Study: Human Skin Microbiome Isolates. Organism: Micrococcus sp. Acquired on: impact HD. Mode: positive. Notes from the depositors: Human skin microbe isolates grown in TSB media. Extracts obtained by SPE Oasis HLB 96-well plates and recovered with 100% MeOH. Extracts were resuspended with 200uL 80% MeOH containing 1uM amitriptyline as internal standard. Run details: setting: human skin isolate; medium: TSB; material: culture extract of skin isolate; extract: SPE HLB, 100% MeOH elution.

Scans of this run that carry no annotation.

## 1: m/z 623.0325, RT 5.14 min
m/z 623.0316/1.00|540.0043/1.00|477.9862/0.40|558.0150/0.31|475.9895/0.21|393.9643/0.21|455.9815/0.19|413.9713/0.13|415.9664/0.13|331.9435/0.12|541.0062/0.11|351.9523/0.10|289.9319/0.09|457.9795/0.06|290.9159/0.06|395.9594/0.05|329.9490/0.05|353.9495/0.05

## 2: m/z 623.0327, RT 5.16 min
m/z 540.0041/1.00|623.0321/0.87|558.0154/0.34|477.9856/0.33|393.9632/0.24|475.9896/0.22|455.9832/0.17|413.9698/0.15|415.9668/0.13|331.9442/0.12|541.0082/0.10|351.9518/0.10|289.9306/0.08|457.9770/0.06|353.9474/0.05|287.9363/0.05|395.9575/0.05|290.9159/0.04|291.9275/0.04|373.9570/0.04

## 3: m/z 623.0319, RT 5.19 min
m/z 540.0037/1.00|623.0321/0.86|477.9861/0.34|558.0146/0.33|475.9895/0.24|393.9641/0.24|455.9836/0.21|415.9659/0.13|413.9705/0.13|331.9436/0.13|541.0065/0.09|351.9509/0.08|289.9314/0.07|457.9788/0.06|333.9388/0.05|353.9477/0.05|290.9150/0.04|287.9356/0.04|291.9275/0.04|478.9821/0.04|329.9489/0.04|373.9572/0.04|125.9661/0.04

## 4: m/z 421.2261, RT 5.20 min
m/z 421.2229/1.00|321.1333/0.78|146.9582/0.66|130.9768/0.53|221.0370/0.38|419.1751/0.36|148.9884/0.26|167.0004/0.21|203.0257/0.11|322.1377/0.11|141.0652/0.10|393.9707/0.10|100.9605/0.09|205.0216/0.09|413.9695/0.09|116.9578/0.08|98.9460/0.07|415.9665/0.07|187.0068/0.07|161.0388/0.06|154.9804/0.06

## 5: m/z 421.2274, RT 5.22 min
m/z 421.2259/1.00|321.1317/0.78|146.9574/0.50|148.9902/0.45|221.0376/0.42|130.9765/0.40|167.0019/0.25|203.0297/0.20|419.1815/0.20|112.9651/0.16|322.1336/0.13|393.9731/0.08|114.1006/0.07|205.0235/0.07

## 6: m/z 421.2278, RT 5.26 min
m/z 130.9762/1.00|148.9895/0.82|167.0045/0.39|146.9573/0.33|421.2238/0.32|321.1327/0.26|114.1015/0.17|393.9663/0.16|205.0183/0.15|246.9743/0.15|82.9493/0.14

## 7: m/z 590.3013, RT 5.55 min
m/z 311.2842/1.00|312.2863/0.26|547.2874/0.09|510.3366/0.08|244.0680/0.05|548.2859/0.03

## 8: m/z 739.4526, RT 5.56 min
m/z 739.4517/1.00|198.9556/0.63|644.0063/0.46|115.0097/0.18|645.0110/0.14|475.2364/0.08|287.1862/0.06|107.0570/0.06|498.2315/0.05

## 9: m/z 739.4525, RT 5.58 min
m/z 739.4492/1.00|198.9559/0.71|644.0101/0.46|645.0158/0.13|475.2399/0.11|497.2153/0.08|423.1826/0.07|216.9679/0.06|194.9850/0.06|476.2496/0.05

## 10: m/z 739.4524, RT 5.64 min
m/z 739.4530/1.00|198.9558/0.79|644.0128/0.33|645.0157/0.11|216.9682/0.10|475.2368/0.09|287.1817/0.09|115.0094/0.07|497.2261/0.07|423.1909/0.06|194.9865/0.06|665.4146/0.05|396.1566/0.04

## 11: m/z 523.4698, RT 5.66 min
m/z 523.4681/1.00|95.0549/0.26|109.0731/0.18|123.0918/0.15|137.1091/0.13|97.0711/0.10|85.0698/0.10|521.3072/0.09|151.1243/0.08|67.0202/0.08|207.1933/0.07|81.0385/0.06|111.0888/0.06|355.3157/0.06|110.0772/0.05|105.0382/0.05

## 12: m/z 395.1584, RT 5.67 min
m/z 395.1573/1.00

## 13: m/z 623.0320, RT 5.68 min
m/z 540.0035/1.00|623.0306/0.94|477.9853/0.37|558.0156/0.34|393.9633/0.24|475.9893/0.22|455.9834/0.20|415.9674/0.16|413.9698/0.16|541.0045/0.11|331.9445/0.10|351.9496/0.08|289.9301/0.05|457.9800/0.05|333.9385/0.05|269.9233/0.04

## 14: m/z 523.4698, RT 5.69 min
m/z 523.4686/1.00|95.0559/0.37|85.0708/0.13|81.0391/0.11|109.0737/0.11|111.0871/0.11|137.1073/0.10|97.0735/0.08|71.0528/0.06|207.1943/0.05

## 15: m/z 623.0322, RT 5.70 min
m/z 540.0037/1.00|623.0313/0.90|477.9853/0.38|558.0146/0.32|475.9900/0.24|393.9638/0.23|455.9829/0.18|415.9667/0.13|331.9453/0.13|413.9709/0.12|541.0071/0.10|351.9534/0.09|457.9775/0.08|289.9307/0.07|287.9354/0.05|373.9579/0.05|395.9592/0.05|291.9279/0.05|353.9486/0.04|290.9161/0.04|269.9250/0.04

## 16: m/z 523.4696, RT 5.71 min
m/z 523.4695/1.00|95.0559/0.31|123.0920/0.21|109.0726/0.16|207.1920/0.13|81.0387/0.12|85.0706/0.12|83.0534/0.11|67.0206/0.07|438.3514/0.06|225.2032/0.06|137.1066/0.06|521.2652/0.04|520.2578/0.04

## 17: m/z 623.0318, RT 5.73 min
m/z 540.0035/1.00|623.0317/0.80|477.9844/0.37|558.0155/0.34|393.9637/0.26|475.9905/0.23|455.9843/0.19|413.9718/0.16|415.9671/0.14|331.9438/0.13|351.9502/0.08|541.0064/0.08|289.9319/0.08|457.9779/0.05|287.9367/0.05|353.9457/0.05|290.9153/0.04|269.9235/0.04|125.9656/0.04|373.9577/0.04|309.9397/0.04|329.9464/0.04|395.9598/0.04|291.9276/0.04|333.9395/0.04|391.9681/0.04

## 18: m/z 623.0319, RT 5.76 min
m/z 540.0040/1.00|623.0314/0.89|477.9854/0.37|558.0150/0.37|475.9905/0.24|393.9637/0.24|455.9839/0.19|415.9657/0.14|331.9439/0.14|413.9706/0.13|541.0071/0.10|351.9513/0.09|289.9317/0.07|457.9788/0.06|353.9468/0.05|125.9657/0.05|290.9148/0.04|373.9572/0.04|291.9284/0.04|395.9618/0.04|329.9485/0.04|269.9243/0.04|333.9422/0.04|287.9344/0.04

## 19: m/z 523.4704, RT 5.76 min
m/z 523.4693/1.00|95.0552/0.31|123.0914/0.16|109.0729/0.11|207.1937/0.10|85.0687/0.09|83.0535/0.09|81.0391/0.07|111.0908/0.07|165.1395/0.06|521.3008/0.05|137.1086/0.05|96.0590/0.05|151.1249/0.04|97.0712/0.04

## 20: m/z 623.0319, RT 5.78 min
m/z 540.0042/1.00|623.0320/0.91|477.9853/0.34|558.0156/0.32|475.9892/0.24|393.9640/0.23|455.9831/0.21|413.9708/0.16|415.9670/0.13|331.9438/0.12|541.0057/0.11|351.9517/0.09|289.9312/0.08|457.9782/0.07|287.9371/0.06|373.9556/0.05|333.9393/0.05|478.9817/0.05|269.9244/0.04|395.9580/0.04|291.9280/0.04|353.9470/0.04|290.9170/0.04|352.9341/0.04|349.9554/0.04|411.9748/0.04

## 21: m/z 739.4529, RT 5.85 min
m/z 198.9559/1.00|739.4518/0.99|644.0115/0.32|194.9835/0.11|216.9690/0.10|475.2345/0.10|645.0092/0.06|497.2268/0.06|565.5184/0.06|498.2205/0.04|124.9118/0.04|287.1848/0.04

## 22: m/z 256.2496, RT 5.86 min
m/z 256.2491/1.00|88.0462/0.11|102.0630/0.10|116.0801/0.08|103.0662/0.03|109.0754/0.03|158.1316/0.03|130.0979/0.03|211.0346/0.02|100.0487/0.02|107.0558/0.02

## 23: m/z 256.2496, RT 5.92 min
m/z 256.2497/1.00|102.0621/0.14|88.0447/0.10|116.0807/0.03|144.1176/0.03|67.0197/0.03|74.0288/0.02|158.1330/0.02

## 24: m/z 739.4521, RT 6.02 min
m/z 739.4507/1.00|198.9554/0.75|216.9673/0.09|475.2398/0.09|194.9847/0.08|644.0054/0.08|287.1847/0.08|423.1798/0.07|497.2238/0.07|498.2282/0.03|565.5185/0.03|483.2322/0.02

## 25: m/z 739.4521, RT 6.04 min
m/z 739.4522/1.00|198.9554/0.83|216.9677/0.13|497.2263/0.11|644.0096/0.10|475.2386/0.09|287.1843/0.08|423.1781/0.07|194.9838/0.07|299.2435/0.05|199.9603/0.05|341.2629/0.04|476.2419/0.04|288.1848/0.03

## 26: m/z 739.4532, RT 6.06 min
m/z 739.4514/1.00|198.9560/0.84|216.9682/0.18|644.0100/0.12|475.2390/0.08|497.2260/0.06|194.9828/0.05|199.9592/0.05|115.0084/0.04|523.4688/0.03|176.9733/0.03|423.1795/0.03|287.1852/0.03

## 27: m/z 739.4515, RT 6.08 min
m/z 739.4487/1.00|198.9561/0.65|216.9679/0.12|497.2240/0.11|475.2340/0.10|199.9599/0.10|194.9832/0.09|176.9720/0.07|287.1831/0.07|423.1810/0.06|644.0107/0.06|549.4910/0.05|565.5275/0.04|226.9376/0.03|736.4935/0.03|498.2332/0.02

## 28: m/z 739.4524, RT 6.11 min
m/z 198.9559/1.00|739.4524/0.98|216.9691/0.11|644.0116/0.10|497.2161/0.09|475.2381/0.08|287.1838/0.08|423.1836/0.05|194.9831/0.04|645.0154/0.03|498.2161/0.03

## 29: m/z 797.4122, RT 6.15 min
m/z 739.4498/1.00|740.4559/0.44|198.9564/0.35|250.1633/0.16|272.9668/0.13|537.4848/0.12|741.4468/0.08|523.4821/0.07|524.4775/0.06|184.0528/0.06|535.4688/0.05|475.2493/0.05|221.1621/0.05

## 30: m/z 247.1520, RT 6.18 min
m/z 124.0612/1.00|148.0629/0.28|120.0540/0.26|154.0518/0.20|107.0326/0.19|125.0640/0.07|172.0897/0.07|165.0944/0.05
